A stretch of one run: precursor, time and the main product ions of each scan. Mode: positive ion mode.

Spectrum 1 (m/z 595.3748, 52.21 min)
> 30 %: 291.171, 309.182 | 5–30 %: 292.175, 269.189, 310.185 | ≤ 5 %: 270.193, 81.070, 95.086, 199.111, 74.992, 283.059, 109.101

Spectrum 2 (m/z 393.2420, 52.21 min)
> 30 %: 149.023, 105.070, 133.064, 225.163, 81.070, 171.116, 95.086, 183.117, 159.116, 185.132, 91.055, 157.101, 109.101, 117.070, 119.085, 223.148, 209.132, 69.070

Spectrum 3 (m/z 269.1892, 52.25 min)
> 30 %: 269.189, 199.111 | 5–30 %: 213.127, 157.064, 227.142 | ≤ 5 %: 171.080, 200.115, 215.143, 185.096, 241.158, 214.132, 145.064, 83.086, 228.148, 55.055, 189.127, 254.166, 158.068

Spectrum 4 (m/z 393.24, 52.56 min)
> 30 %: 225.163, 105.070, 149.023, 133.065, 91.055, 95.086, 159.117, 81.070, 183.117, 171.117, 223.148, 249.163, 237.163, 107.086, 185.132, 209.132, 211.148, 93.070

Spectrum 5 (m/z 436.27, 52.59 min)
> 30 %: 299.200 | 5–30 %: 300.203, 233.190, 205.086, 281.189 | ≤ 5 %: 359.220, 121.101, 109.101, 155.010, 95.086, 81.070, 135.080, 93.070, 177.091, 161.096, 119.086, 123.117, 149.096

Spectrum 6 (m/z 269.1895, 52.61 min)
> 30 %: 269.189, 199.111 | 5–30 %: 213.127, 157.065, 227.143, 171.080 | ≤ 5 %: 200.115, 215.143, 185.096, 241.158, 145.065, 214.132, 83.086, 189.127, 228.149, 187.111, 254.167, 55.055

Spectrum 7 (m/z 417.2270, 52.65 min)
> 30 %: 181.049, 385.200, 195.065, 163.039 | 5–30 %: 367.189, 386.203, 219.065, 182.053, 196.068, 233.080, 133.101 | ≤ 5 %: 109.101, 368.193, 95.086, 121.101, 69.070, 81.070, 164.042

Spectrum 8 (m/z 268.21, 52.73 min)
> 30 %: 199.111, 213.127 | 5–30 %: 227.143, 157.065, 197.132, 171.080, 268.214, 211.148, 215.143, 241.158, 183.117, 185.096, 171.117 | ≤ 5 %: 145.101, 83.086, 212.151, 157.101, 198.135

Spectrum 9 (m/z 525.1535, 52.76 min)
> 30 %: 270.088 | 5–30 %: 256.072, 271.091 | ≤ 5 %: 257.076, 269.080, 255.064

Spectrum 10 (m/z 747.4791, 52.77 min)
> 30 %: 385.234 | 5–30 %: 386.237, 325.212, 307.202 | ≤ 5 %: 184.073, 225.163, 223.147, 367.224, 95.086, 81.070, 326.216, 183.116, 308.205

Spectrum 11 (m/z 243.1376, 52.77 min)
> 30 %: 243.137, 173.096 | 5–30 %: 95.086, 174.099, 187.148, 81.070, 225.127 | ≤ 5 %: 109.101, 215.143, 147.117, 173.132, 187.111, 159.117, 161.132, 119.085, 225.163, 145.101, 201.127

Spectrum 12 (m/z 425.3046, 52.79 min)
> 30 %: 385.234 | 5–30 %: 69.070, 407.294, 325.213, 367.223, 83.086 | ≤ 5 %: 265.158, 408.297, 173.096, 283.169, 81.070, 95.086, 191.106, 281.153, 109.101, 123.117, 307.202, 425.304

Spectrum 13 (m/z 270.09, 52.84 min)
> 30 %: 199.111, 213.127 | 5–30 %: 157.065, 270.088, 200.115, 227.143, 171.080, 214.129, 215.143, 241.158, 185.096 | ≤ 5 %: 83.086, 228.146, 145.065, 229.159, 158.068, 55.055, 228.232

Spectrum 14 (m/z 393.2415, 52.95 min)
> 30 %: 225.164, 105.070, 171.117, 133.065, 183.116, 223.148, 227.200, 91.055, 149.023, 350.268, 69.071, 81.070, 95.086, 159.117, 157.101, 145.101, 249.164, 107.086

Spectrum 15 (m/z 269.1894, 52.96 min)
> 30 %: 269.189, 199.111 | 5–30 %: 213.127, 157.064, 227.143, 200.115, 171.080 | ≤ 5 %: 215.143, 241.158, 185.096, 228.232, 83.086, 189.127, 145.065, 228.149, 214.132, 198.135, 254.166

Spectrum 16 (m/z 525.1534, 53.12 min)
> 30 %: 270.088 | 5–30 %: 256.072, 271.091 | ≤ 5 %: 257.075, 255.064, 269.080

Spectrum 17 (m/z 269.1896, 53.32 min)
> 30 %: 228.232, 269.189 | 5–30 %: 199.111, 229.235, 213.127 | ≤ 5 %: 227.142, 157.064, 88.076, 102.091, 171.080, 200.114, 251.178, 213.163

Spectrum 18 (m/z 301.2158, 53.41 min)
> 30 %: 285.184, 267.174 | 5–30 %: 301.215, 229.122, 225.127, 283.060, 257.189, 215.106, 211.111, 245.117, 239.142, 283.169, 243.138, 243.174, 173.132, 239.179, 199.148, 227.143

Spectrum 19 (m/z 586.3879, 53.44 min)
> 30 %: 285.184 | 5–30 %: 267.174, 286.188, 229.122, 257.189, 225.127 | ≤ 5 %: 268.177, 239.143, 243.174, 243.138, 211.111, 215.106, 239.179, 183.116, 203.106

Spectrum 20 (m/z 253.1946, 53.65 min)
> 30 %: 183.117 | 5–30 %: 253.195, 184.120, 197.132 | ≤ 5 %: 95.086, 57.071, 169.101, 109.101, 83.086, 81.070, 85.102

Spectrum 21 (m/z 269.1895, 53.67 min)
> 30 %: 269.189, 199.111 | 5–30 %: 213.127, 157.065, 227.143, 171.080, 200.115 | ≤ 5 %: 228.232, 215.143, 241.158, 185.096, 145.065, 228.149, 189.127, 214.134, 83.086, 254.166, 187.111

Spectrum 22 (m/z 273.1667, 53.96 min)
> 30 %: 273.166 | ≤ 5 %: 215.127, 95.086, 203.106, 83.086, 81.070, 113.974, 255.173, 227.179

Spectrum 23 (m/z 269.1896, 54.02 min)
> 30 %: 269.189, 199.111 | 5–30 %: 213.127, 253.158, 227.143, 157.065, 228.232 | ≤ 5 %: 171.080, 254.162, 200.115, 215.143, 241.158, 185.096, 187.111, 213.163, 83.086, 109.101, 145.064

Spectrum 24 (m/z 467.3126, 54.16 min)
> 30 %: 100.076, 467.313 | 5–30 %: 255.118, 101.079, 69.070 | ≤ 5 %: 95.086, 308.257, 101.096, 148.863, 113.974, 204.208, 247.309, 83.086, 89.060, 291.779, 93.070, 448.138, 72.942

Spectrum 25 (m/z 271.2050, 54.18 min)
> 30 %: 215.143, 271.205 | 5–30 %: 229.158, 201.127, 216.146, 145.065 | ≤ 5 %: 159.080, 230.162, 202.130, 189.127, 187.112, 214.130

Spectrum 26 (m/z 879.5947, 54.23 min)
> 30 %: 435.271, 467.313 | 5–30 %: 468.317, 417.261, 436.275, 375.249, 184.073 | ≤ 5 %: 81.070, 90.051, 418.262, 455.885, 67.055, 851.801, 95.086, 148.864, 298.256

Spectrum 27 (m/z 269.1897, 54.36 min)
> 30 %: 269.189, 199.111 | 5–30 %: 213.127, 227.143, 157.064 | ≤ 5 %: 228.232, 171.080, 200.115, 253.158, 241.158, 187.111, 215.143, 185.096, 254.164, 228.147, 83.086, 55.055, 214.131

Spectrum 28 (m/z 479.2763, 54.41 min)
> 30 %: 371.218, 479.276 | 5–30 %: 353.207, 325.213, 372.222, 393.296, 394.300, 269.189 | ≤ 5 %: 354.211, 223.063, 69.070, 229.084, 299.061, 326.217, 455.905, 291.778, 90.054, 81.070

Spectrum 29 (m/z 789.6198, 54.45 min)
> 30 %: 419.313 | 5–30 %: 184.073, 393.297, 420.316 | ≤ 5 %: 394.300, 86.097, 185.077

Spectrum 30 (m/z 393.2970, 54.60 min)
> 30 %: 393.297, 151.075 | 5–30 %: 163.075, 177.091, 165.091, 191.106, 57.071, 71.086, 201.127, 205.122, 215.143 | ≤ 5 %: 85.102, 219.138, 229.158, 233.153, 243.174, 187.111, 179.106

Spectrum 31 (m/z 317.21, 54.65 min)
> 30 %: 270.197, 217.122 | 5–30 %: 255.174, 271.201, 163.075, 228.151, 218.125 | ≤ 5 %: 286.192, 202.135, 256.177, 299.237, 241.158, 230.130, 177.091, 201.127, 227.143, 271.241, 243.138

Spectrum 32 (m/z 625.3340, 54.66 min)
> 30 %: 625.333 | 5–30 %: 70.066, 270.197, 72.943, 455.896 | ≤ 5 %: 292.263, 148.860, 113.973, 464.006, 300.224, 564.878, 215.834, 223.068, 69.071, 97.102, 83.086, 148.970, 90.052

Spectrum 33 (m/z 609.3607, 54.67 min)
> 30 %: 609.359, 292.263 | 5–30 %: 293.266, 270.197, 81.070 | ≤ 5 %: 70.066, 299.110, 95.086, 455.898, 217.121, 291.769, 148.865, 533.341, 90.055, 536.086, 347.250, 83.086, 323.916

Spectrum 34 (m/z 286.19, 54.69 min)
> 30 %: 217.122 | 5–30 %: 286.190, 218.125, 269.226, 231.138, 230.130, 215.106 | ≤ 5 %: 243.138, 229.122, 271.168, 161.059, 267.173, 109.101, 159.116, 95.086, 199.148, 147.117, 213.163

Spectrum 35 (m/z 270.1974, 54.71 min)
> 30 %: 255.174, 270.197 | 5–30 %: 202.135, 199.111, 256.177, 228.151, 213.127, 227.142, 241.158 | ≤ 5 %: 157.064, 171.080, 214.135, 200.114, 242.166, 228.232, 203.138, 185.096, 187.111

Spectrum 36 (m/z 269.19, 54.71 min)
> 30 %: 255.174, 269.189, 199.111 | 5–30 %: 202.135, 213.127, 228.151, 227.143, 241.158, 157.065, 214.135, 171.080 | ≤ 5 %: 228.232, 242.166, 200.114, 185.096, 215.143, 109.101, 199.148

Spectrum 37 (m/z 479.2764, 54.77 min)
> 30 %: 479.276, 371.218 | 5–30 %: 353.207, 325.213, 372.221 | ≤ 5 %: 354.211, 229.083, 326.216, 105.019

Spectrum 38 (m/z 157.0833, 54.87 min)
> 30 %: 157.083 | ≤ 5 %: 72.944, 72.942, 79.967, 64.020, 57.002, 141.120, 93.073, 102.092

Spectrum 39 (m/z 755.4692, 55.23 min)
> 30 %: 389.229, 184.073 | 5–30 %: 390.233, 276.268, 81.070 | ≤ 5 %: 455.891, 95.086, 277.216, 90.053, 259.242, 86.097, 225.163, 534.399, 121.101, 267.911, 148.862, 104.107, 269.190

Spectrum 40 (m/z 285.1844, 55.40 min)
> 30 %: 285.184, 257.189 | 5–30 %: 243.174, 267.174, 229.158, 258.193, 187.111, 229.122, 215.106, 243.138, 227.143, 241.158, 157.065 | ≤ 5 %: 244.177, 215.142, 213.163, 197.096, 213.127

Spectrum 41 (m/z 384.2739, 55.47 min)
> 30 %: 151.075, 163.075 | 5–30 %: 177.091, 165.091, 191.106, 205.122, 57.071, 215.143, 201.127, 71.086, 219.138, 187.111, 233.153, 271.205, 85.102, 179.106, 137.059, 152.078

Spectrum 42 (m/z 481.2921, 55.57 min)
> 30 %: 481.292, 355.223 | 5–30 %: 356.227 | ≤ 5 %: 473.122, 81.070, 455.895, 69.070, 72.943, 95.086, 113.973, 90.053, 291.774, 464.005, 100.076, 364.937, 135.117, 137.177, 157.110

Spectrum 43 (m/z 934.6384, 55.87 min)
> 30 %: 315.231 | 5–30 %: 333.241, 316.234, 191.106, 149.132, 219.210, 245.153, 69.071 | ≤ 5 %: 83.086, 231.137, 125.132, 95.086, 227.143, 81.070, 334.245, 147.116, 163.148, 233.154

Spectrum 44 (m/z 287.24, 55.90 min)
> 30 %: 287.236 | 5–30 %: 163.111, 137.096, 231.174, 269.226, 109.101 | ≤ 5 %: 123.117, 199.148, 135.117, 213.163, 107.086, 231.137, 164.115, 217.122, 149.096, 173.132, 187.148, 93.070

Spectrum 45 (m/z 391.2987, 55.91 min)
> 30 %: 358.273, 359.276, 149.023 | 5–30 %: 69.070, 391.300, 247.148, 265.158, 83.086, 340.262, 81.070, 95.086, 373.288, 57.071, 267.174, 360.279, 266.165 | ≤ 5 %: 249.163, 239.142

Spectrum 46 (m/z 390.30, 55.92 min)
> 30 %: 358.273 | 5–30 %: 149.023, 359.276, 69.070, 340.262, 247.148, 95.086, 81.070, 265.158, 390.299, 83.086, 373.288 | ≤ 5 %: 249.163, 267.174, 109.101, 239.143, 121.101, 248.156

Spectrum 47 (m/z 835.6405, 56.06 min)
> 30 %: 437.302, 184.073 | 5–30 %: 421.329, 438.305, 291.776, 113.974, 455.887, 810.482, 148.861, 260.104, 463.981 | ≤ 5 %: 267.174, 805.744, 327.964, 269.190, 72.942, 225.062, 86.097

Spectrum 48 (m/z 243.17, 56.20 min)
> 30 %: 173.096, 243.174 | 5–30 %: 174.099, 187.112 | ≤ 5 %: 201.127, 159.080, 83.086

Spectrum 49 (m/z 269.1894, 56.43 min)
> 30 %: 269.189, 199.111 | 5–30 %: 213.127, 157.065, 227.143 | ≤ 5 %: 171.080, 200.115, 215.143, 185.096, 241.158, 145.064, 83.086, 189.127, 228.149, 214.132, 228.232, 109.101, 158.068

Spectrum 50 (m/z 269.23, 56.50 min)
> 30 %: 199.111, 213.127 | 5–30 %: 227.142, 157.064, 171.080, 200.115, 215.143, 185.096 | ≤ 5 %: 241.158, 83.086, 228.148, 145.065, 213.163, 214.134, 159.117, 199.148, 214.132, 95.086

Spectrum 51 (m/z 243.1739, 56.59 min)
> 30 %: 173.096, 243.174 | 5–30 %: 174.099, 187.111 | ≤ 5 %: 201.127, 159.080, 159.117, 225.163, 227.143, 83.086, 173.132, 145.101, 55.055, 90.054, 95.086

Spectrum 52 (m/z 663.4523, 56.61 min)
> 30 %: 495.266, 439.203 | 5–30 %: 496.268, 551.328, 440.206, 383.140, 184.073, 269.190 | ≤ 5 %: 81.070, 95.086, 83.086, 109.101, 57.071, 70.066, 552.332, 121.101, 93.070, 291.777

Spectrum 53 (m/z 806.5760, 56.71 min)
> 30 %: 151.075 | 5–30 %: 165.091, 71.086, 177.091, 163.075, 57.071, 85.102, 247.169, 205.122, 191.106, 215.143, 219.137, 233.153, 179.106, 261.184, 229.158, 201.127, 265.179

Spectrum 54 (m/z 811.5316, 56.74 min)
> 30 %: 417.260, 184.073 | 5–30 %: 418.264, 363.324, 364.327 | ≤ 5 %: 345.314, 95.086, 81.070, 121.101, 97.102, 86.097, 83.086, 109.101, 327.303, 149.096, 279.268, 57.071, 317.319

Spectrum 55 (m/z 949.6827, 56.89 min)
> 30 %: 495.266, 551.328 | 5–30 %: 439.203, 496.269, 552.330, 607.389 | ≤ 5 %: 440.207, 608.393, 383.140

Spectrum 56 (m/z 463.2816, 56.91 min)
> 30 %: 463.281, 355.223 | 5–30 %: 356.227 | ≤ 5 %: 69.070, 455.897, 95.086, 100.969, 131.046, 148.865, 81.070

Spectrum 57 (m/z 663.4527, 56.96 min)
> 30 %: 495.265, 439.203 | 5–30 %: 496.269, 551.327, 383.140, 440.206 | ≤ 5 %: 552.332, 269.190, 57.071, 327.077, 81.070, 384.143, 184.073

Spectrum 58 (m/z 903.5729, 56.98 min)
> 30 %: 463.281 | 5–30 %: 464.285, 355.223 | ≤ 5 %: 356.227, 315.231

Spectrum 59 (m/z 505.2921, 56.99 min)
> 30 %: 463.281, 464.285 | 5–30 %: 355.223, 465.293, 356.226 | ≤ 5 %: 455.889, 95.086, 69.071, 81.070, 90.053, 113.971, 107.085, 356.208, 471.429, 148.861, 72.942, 110.861, 100.123

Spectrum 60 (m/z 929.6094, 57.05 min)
> 30 %: 463.282 | 5–30 %: 464.285, 355.223, 489.318 | ≤ 5 %: 315.231, 81.070, 490.322, 356.227, 95.086, 316.234

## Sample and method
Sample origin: Aspergillus wentii
Mass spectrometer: Q Exactive
Study: FAC-MS A terreus
Accession: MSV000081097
